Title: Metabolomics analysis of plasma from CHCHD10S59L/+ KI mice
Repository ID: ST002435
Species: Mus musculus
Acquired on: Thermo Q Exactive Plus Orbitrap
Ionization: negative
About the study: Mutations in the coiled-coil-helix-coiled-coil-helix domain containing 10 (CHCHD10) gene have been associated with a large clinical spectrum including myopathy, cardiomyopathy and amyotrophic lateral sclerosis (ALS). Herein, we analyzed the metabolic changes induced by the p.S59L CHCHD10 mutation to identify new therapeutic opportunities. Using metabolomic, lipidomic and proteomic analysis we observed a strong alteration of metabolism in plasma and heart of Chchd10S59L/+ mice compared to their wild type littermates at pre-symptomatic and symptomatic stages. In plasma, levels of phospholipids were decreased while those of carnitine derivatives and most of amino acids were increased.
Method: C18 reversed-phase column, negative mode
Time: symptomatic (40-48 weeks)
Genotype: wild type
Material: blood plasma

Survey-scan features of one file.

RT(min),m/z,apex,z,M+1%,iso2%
0.77,568.833,8.4e6,1,11,26
0.77,500.846,7.6e6,1,8,23
0.77,704.808,6.5e6,1,18,22
0.77,196.946,5.0e6,1,3,9
0.77,652.795,3.6e6,1,12,32
0.77,720.783,3.5e6,1,16,32
0.77,584.807,3.2e6,1,9,30
0.77,788.770,3.1e6,1,25,31
0.77,840.783,2.9e6,1,27,20
0.77,364.870,2.4e6,-,-,-
0.77,856.758,2.3e6,1,37,31
0.77,804.744,1.6e6,-,-,-
0.77,736.756,1.5e6,1,14,37
0.77,764.809,1.4e6,-,-,-
0.77,249.964,2.5e6,-,-,-
0.79,432.986,1.3e6,-,-,-
0.79,411.932,1.1e6,-,-,-
0.80,213.049,7.6e6,1,6,2
0.80,349.025,1.8e6,1,10,-
0.80,281.037,1.6e6,-,-,-
0.80,327.970,1.3e6,-,-,-
0.80,417.012,1.2e6,1,10,-
0.80,364.999,1.1e6,1,13,-
0.81,186.038,2.3e6,1,7,-
0.81,191.994,3.9e6,1,3,5
0.82,293.050,2.4e6,1,9,-
0.83,198.049,3.1e6,1,7,-
0.83,59.012,4.6e6,1,3,-
0.83,85.028,3.0e6,-,-,-
0.83,310.126,2.7e6,-,-,-
0.83,130.061,2.6e6,1,6,-
0.84,179.055,2.1e8,1,7,1
0.84,225.061,1.0e8,1,8,2
0.84,89.023,6.4e7,1,3,1
0.84,119.034,3.6e7,1,5,1
0.84,161.045,3.2e7,1,7,1
0.84,113.023,2.6e7,1,6,1
0.84,71.012,2.2e7,1,3,-
0.84,101.023,2.0e7,1,5,1
0.84,143.034,1.6e7,1,7,1
